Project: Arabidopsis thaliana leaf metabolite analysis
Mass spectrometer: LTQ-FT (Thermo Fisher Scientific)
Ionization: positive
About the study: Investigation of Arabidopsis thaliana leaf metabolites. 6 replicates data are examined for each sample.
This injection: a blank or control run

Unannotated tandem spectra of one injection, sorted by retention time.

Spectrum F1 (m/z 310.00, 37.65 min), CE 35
BEGIN PEAKS
291.10 10
283.00 12
282.00 100
281.22 26
267.94 71
267.04 9
247.12 16
246.05 76
245.01 22
244.15 33
209.10 9
204.06 24
202.12 14
176.99 6
END PEAKS

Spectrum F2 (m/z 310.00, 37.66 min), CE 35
BEGIN PEAKS
291.13 13
283.04 13
281.94 100
280.99 11
267.92 63
266.90 6
247.08 17
246.07 69
245.06 25
244.04 34
209.17 8
204.07 19
202.05 16
177.10 7
END PEAKS

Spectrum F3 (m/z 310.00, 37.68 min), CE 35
BEGIN PEAKS
291.17 12
283.02 12
281.97 100
280.96 16
267.93 63
267.09 11
247.21 18
246.06 63
245.04 20
244.04 34
209.09 11
204.02 19
203.36 9
202.03 12
END PEAKS

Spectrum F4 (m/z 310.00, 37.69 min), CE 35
BEGIN PEAKS
291.20 10
283.10 15
281.99 100
281.20 23
267.93 70
267.09 9
247.19 17
246.08 70
245.06 21
244.04 28
209.08 10
204.01 25
202.13 11
177.13 8
END PEAKS

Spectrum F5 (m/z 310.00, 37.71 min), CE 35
BEGIN PEAKS
291.20 10
283.02 13
282.00 100
281.08 11
269.08 8
267.98 66
267.00 8
247.06 18
246.04 66
245.06 24
244.11 35
209.11 11
204.06 19
202.05 13
END PEAKS

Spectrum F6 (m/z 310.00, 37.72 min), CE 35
BEGIN PEAKS
291.17 10
283.06 15
281.99 100
281.05 21
267.93 70
267.02 6
247.09 19
246.08 59
245.26 23
244.07 37
209.14 10
204.00 16
202.11 15
177.11 7
END PEAKS

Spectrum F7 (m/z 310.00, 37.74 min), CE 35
BEGIN PEAKS
291.23 9
283.12 12
282.03 100
281.22 20
268.97 9
267.93 61
267.02 8
247.08 19
246.13 70
245.04 24
244.09 40
204.00 27
202.02 11
177.11 8
END PEAKS

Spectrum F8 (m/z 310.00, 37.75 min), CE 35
BEGIN PEAKS
291.11 14
283.01 15
282.01 100
281.12 17
279.97 8
267.94 65
267.10 9
247.14 23
246.05 66
245.09 22
244.01 37
209.14 7
204.00 21
201.97 18
END PEAKS

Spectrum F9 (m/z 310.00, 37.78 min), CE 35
BEGIN PEAKS
291.28 10
282.96 11
282.02 100
281.05 11
267.98 62
267.11 10
247.02 23
246.01 70
245.03 22
244.04 43
209.18 11
203.98 25
201.97 16
177.00 7
END PEAKS

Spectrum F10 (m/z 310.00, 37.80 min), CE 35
BEGIN PEAKS
291.26 13
283.09 15
282.03 100
281.13 18
267.93 65
267.02 10
247.01 16
246.02 64
245.01 24
244.04 39
210.12 8
203.98 29
201.98 15
177.09 9
END PEAKS

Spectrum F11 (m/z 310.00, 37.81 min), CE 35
BEGIN PEAKS
291.05 11
283.01 11
282.02 100
281.19 19
279.97 11
267.97 65
267.12 8
247.13 17
246.03 70
245.07 21
244.07 44
209.10 9
203.98 25
202.09 16
END PEAKS

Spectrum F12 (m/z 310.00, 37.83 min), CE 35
BEGIN PEAKS
291.18 10
283.09 11
282.03 100
281.12 15
268.93 8
267.95 57
247.16 16
246.04 65
245.08 24
244.02 41
209.19 10
203.98 23
202.03 13
177.07 8
END PEAKS

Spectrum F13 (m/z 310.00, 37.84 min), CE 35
BEGIN PEAKS
291.03 13
283.02 14
281.95 100
280.96 13
269.00 6
267.93 57
267.10 8
247.17 15
246.08 59
245.04 19
244.03 28
209.09 9
204.05 19
202.05 15
END PEAKS

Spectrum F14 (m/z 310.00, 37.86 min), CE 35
BEGIN PEAKS
291.20 13
282.99 13
281.96 100
280.98 13
268.89 6
267.92 68
266.90 8
247.09 16
246.09 62
245.08 23
244.04 36
209.19 9
204.07 23
202.10 14
END PEAKS

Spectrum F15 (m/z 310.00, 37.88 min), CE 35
BEGIN PEAKS
291.21 14
283.06 12
282.00 100
281.15 18
267.91 65
247.16 14
246.03 69
245.04 22
244.02 35
209.23 11
208.08 8
204.00 19
201.98 11
177.14 6
END PEAKS

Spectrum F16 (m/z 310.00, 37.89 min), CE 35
BEGIN PEAKS
291.20 9
283.05 16
282.03 100
281.19 17
267.97 66
267.06 13
247.04 18
246.03 76
245.04 21
244.09 40
209.18 10
204.07 26
202.03 18
177.08 7
END PEAKS

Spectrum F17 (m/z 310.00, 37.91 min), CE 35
BEGIN PEAKS
291.14 12
283.14 9
281.97 100
281.28 22
267.95 56
267.10 9
247.20 14
246.08 61
245.05 21
244.03 35
209.04 9
204.00 21
202.03 10
177.10 10
END PEAKS

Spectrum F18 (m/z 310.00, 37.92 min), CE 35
BEGIN PEAKS
291.10 8
283.03 14
281.93 100
280.96 12
267.95 59
267.08 11
247.10 13
246.09 67
245.16 26
244.06 39
209.07 8
208.18 8
204.02 20
201.99 14
END PEAKS

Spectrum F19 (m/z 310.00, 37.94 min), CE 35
BEGIN PEAKS
291.19 15
283.07 12
282.04 100
281.11 16
269.03 6
268.00 63
267.17 12
247.06 14
246.03 60
245.03 23
244.05 39
209.20 9
204.02 19
202.02 14
END PEAKS

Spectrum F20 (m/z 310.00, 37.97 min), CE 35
BEGIN PEAKS
291.26 10
283.10 12
282.03 100
281.03 15
268.08 63
267.17 12
247.00 16
246.00 60
245.04 18
244.01 38
209.18 8
204.02 22
202.02 13
177.12 7
END PEAKS

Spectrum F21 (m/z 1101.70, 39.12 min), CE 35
BEGIN PEAKS
1084.60 8
1083.54 25
1044.37 10
1043.31 36
892.44 11
891.44 8
834.38 6
666.32 27
665.28 100
648.28 11
647.29 20
607.21 9
486.23 8
485.28 14
END PEAKS

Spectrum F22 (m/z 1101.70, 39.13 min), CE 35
BEGIN PEAKS
1084.64 14
1083.55 25
1044.52 9
1043.34 33
892.41 16
859.27 7
666.29 21
665.27 100
648.18 6
647.21 20
607.32 11
486.23 8
485.33 14
339.23 5
END PEAKS

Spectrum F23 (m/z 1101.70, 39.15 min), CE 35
BEGIN PEAKS
1084.58 14
1083.60 23
1044.39 8
1043.37 37
892.33 14
666.25 27
665.26 100
648.30 5
647.22 17
632.20 4
607.25 8
486.15 8
485.21 11
339.24 5
END PEAKS

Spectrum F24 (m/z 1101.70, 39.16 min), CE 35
BEGIN PEAKS
1084.64 16
1083.65 22
1044.47 9
1043.48 29
892.51 8
891.82 9
666.33 25
665.27 100
648.43 7
647.35 25
607.21 9
486.23 12
485.22 16
339.16 5
END PEAKS

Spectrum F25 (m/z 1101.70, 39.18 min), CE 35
BEGIN PEAKS
1084.64 13
1083.50 24
1044.56 8
1043.39 33
892.39 13
891.52 8
834.41 7
666.34 21
665.25 100
648.46 7
647.27 22
607.32 11
486.20 9
485.23 13
END PEAKS

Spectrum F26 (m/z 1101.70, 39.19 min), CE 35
BEGIN PEAKS
1084.59 10
1083.52 26
1044.48 6
1043.42 29
892.46 10
891.54 8
666.32 26
665.23 100
648.30 4
647.30 22
607.32 10
486.17 12
485.23 14
339.25 6
END PEAKS

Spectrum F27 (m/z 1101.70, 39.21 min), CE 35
BEGIN PEAKS
1084.56 11
1083.51 25
1044.51 7
1043.37 33
892.29 11
891.32 5
834.22 6
666.35 26
665.26 100
648.32 9
647.30 24
607.35 7
486.29 12
485.18 10
END PEAKS

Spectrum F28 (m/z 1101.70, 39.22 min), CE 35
BEGIN PEAKS
1084.69 12
1083.57 21
1044.40 8
1043.35 34
892.33 16
891.43 6
666.31 25
665.30 100
647.28 22
632.24 7
607.37 11
504.20 6
486.36 10
485.22 12
END PEAKS

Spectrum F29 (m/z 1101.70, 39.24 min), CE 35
BEGIN PEAKS
1084.54 17
1083.53 27
1082.08 10
1044.56 8
1043.44 36
892.30 13
666.29 22
665.22 100
648.27 7
647.29 25
607.22 10
504.26 6
486.33 9
485.34 14
END PEAKS

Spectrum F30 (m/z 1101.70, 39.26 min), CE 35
BEGIN PEAKS
1084.63 17
1083.54 27
1044.45 6
1043.36 38
892.40 8
891.64 8
666.34 31
665.26 100
648.41 5
647.36 24
607.34 10
486.25 12
485.16 14
339.23 5
END PEAKS

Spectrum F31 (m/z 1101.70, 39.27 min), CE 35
BEGIN PEAKS
1084.63 15
1083.52 24
1044.43 7
1043.44 35
892.41 16
666.30 26
665.21 100
648.35 7
647.28 19
607.29 7
504.34 5
486.27 11
485.22 13
339.25 4
END PEAKS

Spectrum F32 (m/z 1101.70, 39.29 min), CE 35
BEGIN PEAKS
1084.64 12
1083.53 27
1044.46 9
1043.40 36
892.34 16
891.24 5
666.24 29
665.28 100
648.37 7
647.27 26
607.21 11
504.26 5
486.21 11
485.31 16
END PEAKS

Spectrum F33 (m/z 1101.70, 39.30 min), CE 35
BEGIN PEAKS
1084.61 10
1083.54 22
1044.44 8
1043.39 31
892.37 15
891.29 5
666.35 24
665.25 100
648.42 8
647.25 18
607.33 7
486.28 9
485.25 13
339.21 5
END PEAKS

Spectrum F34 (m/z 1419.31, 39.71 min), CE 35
BEGIN PEAKS
1382.72 79
1380.71 100
1373.23 40
1371.43 27
1363.30 31
1318.61 47
1247.94 44
1128.04 34
1064.53 29
1036.11 27
829.57 25
810.56 69
719.47 29
609.33 46
END PEAKS

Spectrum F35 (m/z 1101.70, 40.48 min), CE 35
BEGIN PEAKS
1084.58 14
1083.59 26
1044.43 7
1043.36 36
892.40 15
891.38 6
745.20 5
666.28 25
665.32 100
648.36 7
647.27 21
607.33 9
486.28 9
485.35 12
END PEAKS

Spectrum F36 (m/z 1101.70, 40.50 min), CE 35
BEGIN PEAKS
1084.68 9
1083.59 21
1044.43 6
1043.41 29
892.34 14
891.11 5
666.31 21
665.26 100
648.28 5
647.24 16
607.26 10
486.19 9
485.23 13
339.10 5
END PEAKS

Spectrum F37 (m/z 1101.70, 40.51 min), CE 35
BEGIN PEAKS
1084.66 12
1083.57 23
1044.44 9
1043.42 33
892.38 12
891.60 6
873.62 6
859.33 5
666.32 22
665.26 100
647.27 21
607.35 11
486.24 8
485.25 10
END PEAKS

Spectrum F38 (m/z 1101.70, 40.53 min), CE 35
BEGIN PEAKS
1084.73 9
1083.52 26
1044.54 7
1043.43 34
892.45 10
891.75 7
666.30 28
665.26 100
648.24 8
647.29 24
607.26 7
504.20 6
486.24 11
485.32 13
END PEAKS

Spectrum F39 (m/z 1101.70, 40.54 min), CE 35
BEGIN PEAKS
1084.67 10
1083.58 26
1044.46 8
1043.38 30
892.37 12
891.45 7
666.30 23
665.26 100
648.27 6
647.28 20
607.26 8
514.31 4
486.32 6
485.27 10
END PEAKS

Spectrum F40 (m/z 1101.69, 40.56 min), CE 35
BEGIN PEAKS
1084.66 12
1083.56 29
1044.43 6
1043.38 36
892.37 12
891.62 5
666.26 27
665.30 100
648.32 6
647.26 19
607.34 12
486.34 11
485.35 13
339.18 5
END PEAKS

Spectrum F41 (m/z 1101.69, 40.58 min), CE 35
BEGIN PEAKS
1084.56 11
1083.51 25
1044.33 8
1043.33 35
892.38 11
666.30 27
665.25 100
648.24 7
647.23 24
607.24 10
486.25 10
485.20 13
391.29 5
339.17 6
END PEAKS

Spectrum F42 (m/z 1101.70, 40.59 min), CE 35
BEGIN PEAKS
1084.54 10
1083.56 28
1044.45 7
1043.45 34
892.34 14
834.04 7
666.26 23
665.23 100
648.33 8
647.23 21
632.30 5
607.32 8
486.26 11
485.36 13
END PEAKS

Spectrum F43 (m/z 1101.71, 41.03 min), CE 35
BEGIN PEAKS
1084.69 10
1083.62 23
1044.39 6
1043.40 36
892.37 11
891.49 7
859.53 5
666.23 23
665.23 100
648.41 6
647.29 23
607.28 10
486.25 12
485.24 13
END PEAKS

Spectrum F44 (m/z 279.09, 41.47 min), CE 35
BEGIN PEAKS
279.20 11
219.06 5
202.19 13
201.06 100
END PEAKS

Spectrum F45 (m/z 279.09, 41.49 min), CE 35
BEGIN PEAKS
279.14 11
219.16 4
202.09 12
201.07 100
END PEAKS

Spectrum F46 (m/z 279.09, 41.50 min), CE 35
BEGIN PEAKS
279.14 10
219.08 4
202.14 12
201.05 100
END PEAKS

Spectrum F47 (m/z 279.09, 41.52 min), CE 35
BEGIN PEAKS
279.12 11
219.15 4
202.12 12
201.07 100
END PEAKS

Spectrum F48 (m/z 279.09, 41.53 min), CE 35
BEGIN PEAKS
279.09 12
219.15 5
202.13 14
201.11 100
END PEAKS

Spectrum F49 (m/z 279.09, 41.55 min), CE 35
BEGIN PEAKS
279.11 11
219.18 4
202.19 12
201.09 100
END PEAKS

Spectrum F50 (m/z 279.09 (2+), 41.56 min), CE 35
BEGIN PEAKS
279.13 11
219.07 4
202.09 10
201.04 100
END PEAKS

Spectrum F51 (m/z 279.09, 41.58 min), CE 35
BEGIN PEAKS
279.05 11
219.10 4
202.13 13
201.09 100
END PEAKS

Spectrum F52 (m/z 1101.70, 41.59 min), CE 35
BEGIN PEAKS
1084.71 11
1083.59 22
1044.44 6
1043.47 37
892.43 10
666.23 27
665.22 100
648.21 6
647.28 20
607.30 9
504.26 6
486.32 10
485.25 12
339.25 5
END PEAKS

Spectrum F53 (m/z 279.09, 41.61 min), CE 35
BEGIN PEAKS
279.14 12
219.09 4
202.10 10
201.10 100
END PEAKS

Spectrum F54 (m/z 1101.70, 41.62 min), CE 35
BEGIN PEAKS
1084.61 13
1083.57 24
1044.49 6
1043.42 36
892.39 12
666.42 24
665.26 100
648.31 6
647.28 25
632.28 7
607.26 11
486.33 8
485.27 13
339.10 5
END PEAKS

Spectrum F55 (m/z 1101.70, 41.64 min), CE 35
BEGIN PEAKS
1084.57 12
1083.54 25
1044.48 6
1043.42 30
892.33 13
834.38 7
666.34 24
665.25 100
648.39 6
647.36 18
607.32 9
486.26 10
485.32 13
339.17 5
END PEAKS

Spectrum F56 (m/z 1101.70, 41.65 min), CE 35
BEGIN PEAKS
1084.52 12
1083.54 25
1044.61 8
1043.36 30
892.45 11
891.67 7
834.21 6
666.30 19
665.27 100
648.32 5
647.29 24
607.27 12
486.17 8
485.20 14
END PEAKS

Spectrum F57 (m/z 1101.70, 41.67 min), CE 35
BEGIN PEAKS
1084.53 9
1083.65 20
1044.47 9
1043.42 27
892.30 12
859.43 5
666.22 27
665.24 100
648.22 6
647.30 20
607.23 7
486.19 11
485.22 11
339.17 5
END PEAKS

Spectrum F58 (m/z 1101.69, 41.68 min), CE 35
BEGIN PEAKS
1084.50 10
1083.56 28
1044.39 6
1043.39 32
892.32 13
891.39 6
666.31 21
665.25 100
648.36 7
647.27 18
607.29 11
486.21 9
485.27 12
339.14 8
END PEAKS

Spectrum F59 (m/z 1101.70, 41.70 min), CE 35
BEGIN PEAKS
1084.57 12
1083.58 22
1044.56 7
1043.37 34
892.35 12
834.31 5
666.22 23
665.25 100
648.27 7
647.29 24
607.33 11
486.18 10
485.29 14
339.06 6
END PEAKS

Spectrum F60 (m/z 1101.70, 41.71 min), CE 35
BEGIN PEAKS
1084.50 11
1083.57 29
1044.53 9
1043.38 32
892.38 14
834.14 7
666.25 27
665.27 100
648.37 9
647.27 21
607.27 12
486.31 9
485.46 12
339.11 6
END PEAKS

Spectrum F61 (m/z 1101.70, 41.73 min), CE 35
BEGIN PEAKS
1084.54 15
1083.57 23
1044.48 9
1043.39 29
970.58 5
892.39 14
666.30 27
665.20 100
648.24 5
647.24 18
632.33 4
607.35 9
486.29 9
485.35 12
END PEAKS

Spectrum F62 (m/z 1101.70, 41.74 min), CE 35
BEGIN PEAKS
1084.67 14
1083.53 26
1044.34 11
1043.41 37
892.35 13
891.60 7
666.26 32
665.31 100
648.38 9
647.30 25
607.43 8
486.36 9
485.33 17
339.18 6
END PEAKS

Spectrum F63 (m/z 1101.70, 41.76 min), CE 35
BEGIN PEAKS
1084.61 10
1083.48 24
1044.38 6
1043.38 31
892.32 11
891.36 6
666.25 24
665.26 100
648.34 8
647.25 22
607.28 12
486.28 9
485.26 12
339.24 6
END PEAKS

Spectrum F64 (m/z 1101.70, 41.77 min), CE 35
BEGIN PEAKS
1084.70 12
1083.60 29
1044.47 9
1043.41 36
892.38 13
891.56 6
666.29 30
665.27 100
648.36 7
647.32 20
607.27 8
486.21 12
485.31 15
339.26 8
END PEAKS

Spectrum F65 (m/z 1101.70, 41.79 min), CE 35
BEGIN PEAKS
1084.57 9
1083.48 28
1044.37 6
1043.40 32
892.30 13
666.34 23
665.22 100
648.32 7
647.23 21
607.23 9
504.21 4
486.23 7
485.22 16
339.14 7
END PEAKS

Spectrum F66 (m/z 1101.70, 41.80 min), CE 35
BEGIN PEAKS
1084.51 11
1083.55 21
1044.49 8
1043.38 36
892.35 15
891.35 4
859.25 4
666.25 28
665.22 100
648.40 5
647.28 19
607.26 12
486.21 8
485.24 11
END PEAKS

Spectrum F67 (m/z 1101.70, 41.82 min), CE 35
BEGIN PEAKS
1084.59 9
1083.64 26
1083.00 7
1044.51 6
1043.43 34
892.43 14
891.53 6
666.28 22
665.30 100
648.29 7
647.26 21
607.33 9
486.25 8
485.32 13
END PEAKS

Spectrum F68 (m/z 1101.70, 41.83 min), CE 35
BEGIN PEAKS
1084.70 11
1083.57 28
1044.38 5
1043.42 36
892.37 11
666.36 21
665.23 100
648.39 6
647.25 22
632.28 5
607.23 8
486.19 7
485.23 14
339.26 6
END PEAKS

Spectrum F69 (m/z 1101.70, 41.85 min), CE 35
BEGIN PEAKS
1084.65 11
1083.54 25
1043.51 31
892.41 13
891.56 6
834.26 5
666.34 24
665.25 100
648.27 7
647.28 22
607.27 10
486.25 9
485.30 13
339.20 5
END PEAKS

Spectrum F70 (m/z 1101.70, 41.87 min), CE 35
BEGIN PEAKS
1084.49 12
1083.55 26
1044.53 9
1043.35 35
892.24 17
834.15 5
666.32 26
665.26 100
648.29 8
647.37 15
607.27 7
486.25 11
485.30 13
339.27 6
END PEAKS

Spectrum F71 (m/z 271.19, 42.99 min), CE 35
BEGIN PEAKS
271.26 100
263.26 23
258.54 73
254.55 18
253.19 85
252.19 24
251.32 21
242.06 23
212.29 23
210.79 34
206.13 18
170.90 26
144.10 28
121.17 22
END PEAKS

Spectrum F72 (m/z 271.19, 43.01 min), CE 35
BEGIN PEAKS
271.43 47
263.21 30
259.97 28
255.41 19
253.20 100
252.29 34
250.39 23
243.96 39
242.09 53
230.05 16
210.74 27
204.11 43
134.29 14
96.19 38
END PEAKS

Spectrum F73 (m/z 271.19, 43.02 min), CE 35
BEGIN PEAKS
271.19 34
262.69 23
262.07 16
253.33 100
252.09 37
250.29 21
249.48 29
241.97 14
235.18 9
231.07 9
207.17 12
206.32 18
190.96 9
167.04 12
END PEAKS

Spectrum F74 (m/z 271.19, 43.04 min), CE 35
BEGIN PEAKS
271.32 26
262.05 11
253.29 100
252.30 41
248.98 9
242.96 10
242.03 17
230.35 11
213.27 20
211.03 13
204.24 14
193.67 11
166.71 7
163.25 9
END PEAKS

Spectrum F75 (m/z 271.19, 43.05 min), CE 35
BEGIN PEAKS
271.10 100
262.65 12
253.26 75
252.42 51
250.32 23
243.07 13
242.09 65
237.11 16
231.20 13
227.05 14
206.20 18
204.20 23
176.93 18
127.31 17
END PEAKS

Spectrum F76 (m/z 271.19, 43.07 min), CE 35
BEGIN PEAKS
271.30 54
253.23 100
252.26 34
241.91 25
227.16 11
216.33 24
214.51 13
207.36 14
204.27 11
181.27 11
168.99 18
147.41 13
136.26 9
85.47 8
END PEAKS

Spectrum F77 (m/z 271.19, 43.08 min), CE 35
BEGIN PEAKS
271.27 84
254.37 13
253.20 100
252.20 16
243.47 24
242.07 22
239.48 7
229.24 16
226.17 11
217.16 9
210.56 6
203.91 12
171.11 8
147.05 8
END PEAKS

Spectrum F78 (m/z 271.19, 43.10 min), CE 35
BEGIN PEAKS
271.32 96
260.49 17
253.12 100
252.39 65
250.32 32
243.79 23
241.92 91
235.38 37
215.38 20
211.38 28
210.25 25
204.87 37
200.32 21
109.17 20
END PEAKS

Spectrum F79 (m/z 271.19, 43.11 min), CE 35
BEGIN PEAKS
271.23 71
262.22 15
253.14 100
252.24 49
241.97 33
229.01 14
215.34 17
213.15 13
206.09 13
194.46 12
171.24 15
170.12 13
161.48 26
124.97 16
END PEAKS

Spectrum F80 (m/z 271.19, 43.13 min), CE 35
BEGIN PEAKS
271.16 99
254.34 23
253.29 100
252.41 64
249.74 22
242.05 31
235.14 42
230.34 23
229.20 22
217.37 36
211.13 48
206.08 19
204.00 25
163.33 22
END PEAKS

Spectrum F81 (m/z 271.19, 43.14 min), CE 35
BEGIN PEAKS
271.22 78
263.31 18
258.59 16
254.43 41
253.25 100
242.12 53
230.09 15
226.40 12
225.21 24
216.12 32
205.99 14
183.25 17
168.18 18
163.01 19
END PEAKS

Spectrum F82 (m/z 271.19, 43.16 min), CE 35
BEGIN PEAKS
271.18 100
262.79 19
253.15 93
252.26 57
250.23 22
241.94 28
240.66 25
229.21 37
227.15 24
225.24 20
212.11 24
211.09 16
144.76 33
111.39 24
END PEAKS

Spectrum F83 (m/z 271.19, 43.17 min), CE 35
BEGIN PEAKS
271.24 100
261.45 22
257.69 11
253.24 27
252.21 27
249.29 8
243.23 8
242.02 9
235.24 12
215.13 11
197.02 11
182.28 10
136.89 12
95.25 11
END PEAKS

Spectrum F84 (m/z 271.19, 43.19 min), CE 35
BEGIN PEAKS
271.33 56
262.55 26
254.37 20
253.22 100
251.95 36
243.27 34
242.13 10
235.25 26
229.23 22
212.14 8
211.13 13
204.03 21
185.32 11
129.18 8
END PEAKS

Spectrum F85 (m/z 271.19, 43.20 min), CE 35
BEGIN PEAKS
271.24 55
254.03 31
253.12 100
252.29 61
248.14 31
243.06 16
242.03 50
239.83 13
211.04 21
206.17 19
204.18 17
185.35 13
155.11 21
123.57 24
END PEAKS

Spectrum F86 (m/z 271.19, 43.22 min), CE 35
BEGIN PEAKS
271.36 100
262.90 33
253.23 80
252.29 86
250.30 30
249.54 17
247.75 17
242.04 40
235.10 16
225.47 20
213.09 20
206.10 17
185.11 21
168.34 11
END PEAKS

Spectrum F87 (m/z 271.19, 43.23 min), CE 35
BEGIN PEAKS
271.20 44
254.13 17
253.27 100
252.30 56
242.03 48
234.16 19
233.34 15
212.13 25
211.14 23
206.25 32
189.35 13
169.08 16
166.14 14
148.89 16
END PEAKS

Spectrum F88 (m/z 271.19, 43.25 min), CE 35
BEGIN PEAKS
271.14 48
262.70 25
261.24 35
259.87 17
254.42 16
253.22 87
252.21 100
241.81 98
228.31 20
226.06 17
177.16 21
175.43 21
156.36 17
151.09 18
END PEAKS

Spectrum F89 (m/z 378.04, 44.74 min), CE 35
BEGIN PEAKS
311.10 11
310.01 100
309.19 22
307.98 8
END PEAKS

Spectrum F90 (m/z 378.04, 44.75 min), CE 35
BEGIN PEAKS
310.98 12
310.03 100
309.16 19
308.03 7
END PEAKS

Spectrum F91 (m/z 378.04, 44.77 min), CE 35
BEGIN PEAKS
311.09 11
310.01 100
309.16 19
308.00 9
END PEAKS
